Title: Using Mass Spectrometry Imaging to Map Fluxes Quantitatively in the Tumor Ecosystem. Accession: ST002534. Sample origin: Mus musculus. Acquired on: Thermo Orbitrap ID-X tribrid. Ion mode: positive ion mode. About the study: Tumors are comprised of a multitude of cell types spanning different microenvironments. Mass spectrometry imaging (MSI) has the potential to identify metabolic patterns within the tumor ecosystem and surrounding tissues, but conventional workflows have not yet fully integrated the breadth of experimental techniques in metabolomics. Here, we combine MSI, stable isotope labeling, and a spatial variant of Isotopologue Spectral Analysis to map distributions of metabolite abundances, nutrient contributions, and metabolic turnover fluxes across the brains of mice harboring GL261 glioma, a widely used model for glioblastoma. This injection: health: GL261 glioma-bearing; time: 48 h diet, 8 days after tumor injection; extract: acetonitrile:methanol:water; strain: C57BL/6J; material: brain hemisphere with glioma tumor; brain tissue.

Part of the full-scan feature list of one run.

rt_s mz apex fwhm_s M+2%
655 152.071 1.4e4 16 -
655 90.055 1.2e4 6 -
655 111.055 5.4e3 74 -
655 124.059 3.2e3 93 -
657 130.086 6.3e4 8 -
657 190.107 1.0e4 39 -
657 130.085 9.5e3 14 -
657 184.073 5.6e3 29 -
657 195.123 4.7e3 35 -
659 84.081 5.6e4 14 -
659 112.051 1.0e4 16 -
659 91.054 9.4e3 14 -
659 103.956 6.8e3 8 -
659 123.040 4.2e3 8 -
659 112.087 3.8e3 56 -
659 74.060 3.3e3 84 -
661 499.041 3.6e4 16 -
661 156.077 1.7e4 31 -
661 521.023 1.7e4 18 -
661 323.077 1.3e4 16 -
661 522.987 1.0e4 14 -
661 720.932 6.6e3 14 -
661 544.969 6.5e3 16 -
661 89.060 6.4e3 12 -
661 113.107 6.4e3 19 -
661 543.005 5.7e3 18 -
661 162.009 5.3e3 12 -
661 86.096 4.7e3 18 -
661 718.969 3.8e3 16 -
661 114.055 3.5e3 58 -
661 540.997 2.9e3 10 -
663 212.092 6.6e4 47 -
663 137.060 3.0e4 23 -
663 152.071 1.7e4 29 -
663 345.059 1.5e4 14 -
663 81.044 1.5e4 21 -
663 74.096 1.4e4 82 -
663 105.045 1.2e4 27 -
663 696.987 8.7e3 16 -
663 675.005 8.4e3 16 -
663 132.102 7.7e3 14 -
663 129.102 7.4e3 18 -
663 698.950 6.8e3 14 -
663 367.041 4.8e3 14 -
663 405.026 4.3e3 14 -
663 645.146 3.6e3 8 -
663 345.046 3.4e3 10 -
663 600.964 2.9e3 10 -
665 84.080 1.7e4 6 -
665 87.044 1.0e4 14 -
665 110.071 1.0e4 21 -
665 121.086 8.4e3 8 -
665 131.090 7.9e3 12 -
665 130.050 7.1e3 21 -
665 148.060 5.7e3 25 -
665 191.103 5.3e3 14 -
665 110.060 3.7e3 138 -
665 190.067 2.8e3 58 -
667 154.086 1.4e4 16 -
667 115.087 1.3e4 62 -
667 83.060 8.8e3 37 -
667 88.076 7.2e3 25 -
667 116.143 6.1e3 18 -
667 99.055 5.9e3 21 -
667 86.060 5.6e3 45 -
667 130.966 4.7e3 33 -
667 105.055 3.8e3 124 -
667 127.087 3.6e3 45 -
667 191.077 3.4e3 16 -
667 150.055 3.3e3 43 -
667 128.082 3.0e3 215 -
667 214.099 2.8e3 62 -
669 95.060 6.8e3 31 -
669 116.071 5.9e3 19 -
669 170.118 5.2e3 43 -
669 163.133 4.4e3 66 -
669 125.071 4.2e3 70 -
671 138.091 1.9e4 21 -
671 139.123 6.5e3 21 -
671 93.045 4.4e3 18 -
671 204.089 3.7e3 88 -
671 107.060 2.9e3 37 -
671 124.076 2.8e3 51 -
673 79.042 5.7e4 37 -
673 92.036 3.9e4 54 -
673 80.049 1.5e4 31 -
673 175.119 1.2e4 8 -
673 130.109 7.0e3 23 -
673 147.984 5.1e3 41 -
673 100.024 3.9e3 19 -
673 460.838 2.8e3 17 -
675 111.092 4.6e3 56 -
675 84.044 4.2e3 43 -
675 151.061 3.4e3 37 -
675 90.021 2.9e3 19 -
676 131.118 7.2e3 19 -
676 89.060 5.9e3 14 -
676 792.747 5.4e3 51 -
676 97.076 4.6e3 35 -
676 159.061 4.2e3 130 -
676 238.935 3.3e3 113 -
676 138.066 3.2e3 45 -
676 128.953 3.0e3 37 -
678 81.045 4.8e4 21 -
678 352.928 3.0e4 27 -
678 202.180 2.2e4 262 -
678 79.041 1.3e4 39 -
678 105.045 1.2e4 15 -
678 121.086 9.6e3 14 -
678 396.887 8.9e3 189 -
678 72.081 6.9e3 64 -
678 116.107 6.0e3 27 -
678 116.071 5.9e3 8 -
678 202.924 4.4e3 43 -
678 126.091 3.0e3 21 -
678 103.131 2.8e3 41 -
678 129.066 2.8e3 39 -
680 254.949 2.0e4 281 -
680 87.044 9.5e3 25 -
680 158.092 7.7e3 10 -
680 188.070 7.0e3 33 -
680 236.934 6.3e3 49 -
680 206.154 5.2e3 208 -
682 176.122 7.9e4 10 7
682 175.116 6.1e4 8 -
682 74.096 5.7e4 82 -
682 138.091 2.1e4 127 -
682 162.009 7.9e3 21 -
682 141.051 6.9e3 17 -
682 239.149 3.0e3 111 -
684 136.062 2.7e4 245 -
684 116.071 1.3e4 17 -
684 112.051 1.1e4 33 -
684 121.086 9.9e3 10 -
684 103.956 8.8e3 29 -
684 130.097 8.3e3 8 -
684 132.102 7.0e3 29 -
684 139.123 6.7e3 21 -
684 116.143 5.9e3 12 -
684 93.045 5.8e3 19 -
684 112.076 3.0e3 109 -
686 104.037 1.0e4 29 -
686 176.116 8.6e3 14 -
686 83.060 8.2e3 12 -
686 70.065 4.5e3 14 -
686 159.096 4.2e3 10 -
686 126.055 4.1e3 89 -
688 158.092 1.7e4 12 -
688 130.098 1.1e4 8 -
688 178.129 9.9e3 10 -
688 880.828 5.4e3 31 -
688 179.132 5.4e3 14 -
688 88.076 5.0e3 10 -
688 197.101 3.9e3 17 -
688 152.082 3.8e3 70 -
688 142.086 2.9e3 33 -
690 158.154 8.6e3 33 -
690 113.107 5.7e3 43 -
690 164.007 5.7e3 41 -
690 91.054 5.0e3 18 -
690 180.136 3.5e3 21 -
690 200.128 2.8e3 56 -
692 105.045 9.0e3 25 -
692 189.134 8.3e3 10 -
692 550.993 3.3e3 12 -
694 98.060 3.0e3 131 -
696 121.086 1.1e4 60 -
696 116.143 5.1e3 14 -
698 81.045 4.5e4 25 -
698 103.956 8.5e3 23 -
698 103.075 6.4e3 18 -
698 88.076 6.0e3 10 -
698 83.060 6.0e3 10 -
698 110.071 5.0e3 19 -
698 152.057 3.6e3 70 -
698 529.903 3.1e3 55 -
700 93.045 5.1e3 29 -
700 99.055 5.0e3 23 -
700 390.891 3.0e3 82 -
702 160.076 1.1e4 12 -
702 199.987 3.7e3 62 -
704 162.009 8.6e3 23 -
704 161.165 8.4e3 35 -
704 139.123 6.3e3 14 -
706 212.092 5.6e4 29 -
706 352.929 3.6e4 68 -
706 236.934 7.6e3 31 -
706 141.051 7.1e3 23 -
706 123.040 6.1e3 123 -
706 188.070 5.9e3 37 -
706 214.927 5.4e3 51 -
706 116.143 4.8e3 18 -
706 234.077 3.9e3 31 -
706 154.123 3.7e3 163 -
706 394.883 3.3e3 25 -
708 80.049 1.2e4 14 -
708 112.051 1.0e4 10 -
708 88.076 6.5e3 10 -
708 156.077 5.9e3 16 -
708 130.086 3.4e3 10 -
708 75.100 2.9e3 101 -
710 79.042 4.1e4 82 -
710 91.029 3.4e4 84 -
710 131.118 7.8e3 27 -
710 772.773 6.3e3 84 -
710 158.154 6.3e3 14 -
710 89.060 6.1e3 60 -
710 100.076 5.7e3 12 -
710 116.002 4.7e3 88 -
710 102.055 3.7e3 31 -
710 99.055 3.7e3 16 -
710 193.133 2.9e3 39 -
711 130.159 1.4e4 39 -
713 91.054 4.0e3 51 -
715 157.028 6.2e3 33 -
717 112.051 9.1e3 19 -
717 104.037 8.4e3 18 -
717 88.076 4.7e3 12 -
717 113.071 3.1e3 16 -
719 178.975 1.2e4 8 -
719 103.956 7.9e3 14 -
719 100.076 7.4e3 16 -
719 132.102 6.4e3 35 -
719 116.071 6.3e3 8 -
719 259.975 4.4e3 37 -
719 100.024 4.3e3 18 -
719 123.080 4.2e3 23 -
719 90.055 3.2e3 25 -
719 147.984 3.1e3 45 -
719 84.081 2.8e3 45 -
721 160.076 2.8e4 35 -
721 105.045 8.7e3 10 -
721 114.091 7.8e3 12 -
721 72.081 5.4e3 12 -
721 139.123 5.0e3 10 -
723 115.087 4.6e3 25 -
723 97.991 4.3e3 27 -
723 177.102 2.9e3 37 -
725 157.028 5.4e3 8 -
725 139.018 4.9e3 53 -
725 86.096 3.7e3 23 -
727 416.873 3.4e4 235 -
727 80.049 1.0e4 21 -
727 190.107 9.9e3 18 -
727 270.148 9.0e3 111 -
727 634.794 6.5e3 107 -
727 412.864 4.1e3 29 -
727 202.924 3.9e3 10 -
727 100.112 3.4e3 45 -
727 194.117 3.1e3 92 -
729 87.044 1.1e4 45 -
729 162.009 9.2e3 14 -
729 158.154 6.8e3 18 -
729 95.060 4.9e3 31 -
729 199.180 4.9e3 80 -
729 592.825 4.1e3 80 -
731 74.096 2.2e4 8 -
731 236.934 7.7e3 23 -
731 105.045 6.6e3 12 -
731 116.071 6.2e3 14 -
731 374.910 5.8e3 72 -
733 164.067 4.7e3 76 -
733 100.024 3.6e3 57 -
733 111.092 3.4e3 37 -
733 374.895 3.4e3 61 -
733 128.953 3.0e3 21 -
735 100.076 6.4e3 25 -
735 99.055 4.7e3 10 -
735 86.096 4.0e3 23 -
735 173.081 3.5e3 37 -
735 250.941 3.0e3 12 -
737 81.045 3.5e4 62 -
737 139.018 5.4e3 23 -
737 123.100 5.3e3 53 -
737 86.060 5.2e3 33 -
737 130.967 5.1e3 47 -
737 111.055 4.9e3 23 -
737 202.924 4.3e3 20 -
737 151.096 3.5e3 20 -
737 105.055 3.5e3 37 -
739 103.956 1.1e4 21 -
739 112.051 1.0e4 14 -
739 145.986 8.1e3 41 -
739 72.081 5.2e3 20 -
739 156.077 4.4e3 23 -
739 125.071 4.1e3 16 -
739 113.071 3.5e3 21 -
741 74.096 5.7e4 53 -
741 83.060 7.5e3 27 -
741 93.040 6.0e3 29 -
741 111.055 4.0e3 12 -
741 130.086 3.9e3 31 -
741 103.131 3.0e3 53 -
743 146.980 8.3e4 8 -
743 376.893 1.4e4 92 -
743 131.118 6.9e3 18 -
743 152.071 5.0e3 51 -
743 93.045 4.2e3 25 -
743 179.061 3.2e3 53 -
745 236.934 6.4e3 8 -
745 159.061 3.9e3 10 -
745 471.885 3.1e3 76 -
745 109.076 3.0e3 72 -
747 158.154 7.6e3 23 -
747 157.028 5.8e3 37 -
747 214.927 4.8e3 10 -
747 126.055 3.7e3 55 -
747 152.057 3.5e3 45 -
749 177.975 9.9e3 14 -
749 116.071 5.3e3 14 -
749 95.060 4.8e3 14 -
749 99.055 4.5e3 14 -
750 121.966 5.9e4 156 -
750 146.979 1.5e4 18 -
750 132.102 5.7e3 14 -
750 156.077 4.7e3 27 -
750 127.087 2.8e3 99 -
752 88.076 5.6e3 33 -
752 72.081 5.2e3 10 -
752 93.045 4.0e3 31 -
752 156.102 2.9e3 41 -
754 173.479 9.5e3 18 -
754 552.857 6.7e3 88 -
754 191.091 5.8e3 82 -
754 354.908 5.3e3 117 -
754 412.873 4.7e3 109 -
754 116.002 4.4e3 21 -
754 86.096 4.2e3 8 -
754 159.061 3.8e3 12 -
754 204.088 2.8e3 27 -
756 212.092 5.9e4 35 -
756 145.134 1.2e4 43 -
756 103.956 9.1e3 10 -
756 393.920 5.3e3 64 -
756 476.840 3.7e3 107 -
756 277.972 3.5e3 64 -
758 112.051 1.1e4 20 -
758 132.102 7.0e3 29 -
758 89.060 6.6e3 21 -
758 88.076 6.5e3 12 -
758 162.009 6.5e3 31 -
758 125.071 5.8e3 58 -
758 130.967 5.2e3 18 -
758 118.065 4.3e3 43 -
758 173.081 4.2e3 27 -
758 148.060 4.1e3 21 -
758 228.196 3.4e3 29 -
758 222.029 3.0e3 96 -
760 74.096 6.4e4 22 -
760 93.040 4.9e3 20 -
760 105.055 4.9e3 20 -
760 113.071 3.4e3 25 -
760 152.082 3.3e3 103 -
760 151.096 3.2e3 33 -
762 90.091 1.2e4 101 -
762 132.077 9.2e3 10 -
762 206.154 5.8e3 31 -
762 72.081 5.4e3 21 -
762 113.107 5.4e3 12 -
762 220.932 5.2e3 96 -
762 128.953 5.1e3 10 -
762 116.143 4.5e3 27 -
762 84.081 3.1e3 41 -
762 142.086 2.9e3 61 -
764 130.159 1.6e4 53 -
764 258.920 1.5e4 216 -
764 173.477 1.3e4 68 -
764 190.107 1.0e4 14 -
764 164.067 5.1e3 47 -
764 96.044 4.4e3 16 -
764 161.050 3.0e3 21 -
764 146.081 2.9e3 88 -
766 233.915 1.2e4 76 -
766 139.123 6.6e3 25 -
766 86.060 5.6e3 14 -
766 130.966 5.4e3 10 -
766 214.927 5.3e3 25 -
766 99.055 4.7e3 23 -
766 171.149 4.5e3 64 -
766 134.012 3.7e3 74 -
766 125.107 3.4e3 43 -
768 121.966 6.1e4 20 -
768 276.930 2.4e4 214 -
768 103.956 1.2e4 31 -
768 141.051 1.0e4 64 -
768 100.076 9.0e3 20 -
768 398.875 8.8e3 68 -
768 105.045 7.4e3 39 -
768 158.154 6.7e3 12 -
768 86.096 5.2e3 14 -
768 90.055 4.2e3 35 -
768 279.960 4.0e3 119 -
768 456.853 3.7e3 25 -
768 498.822 3.7e3 64 -
768 196.133 2.9e3 82 -
770 259.966 1.3e4 98 -
770 236.950 1.0e4 72 -
770 574.839 5.8e3 33 -
770 157.028 5.1e3 8 -
770 154.086 4.8e3 47 -
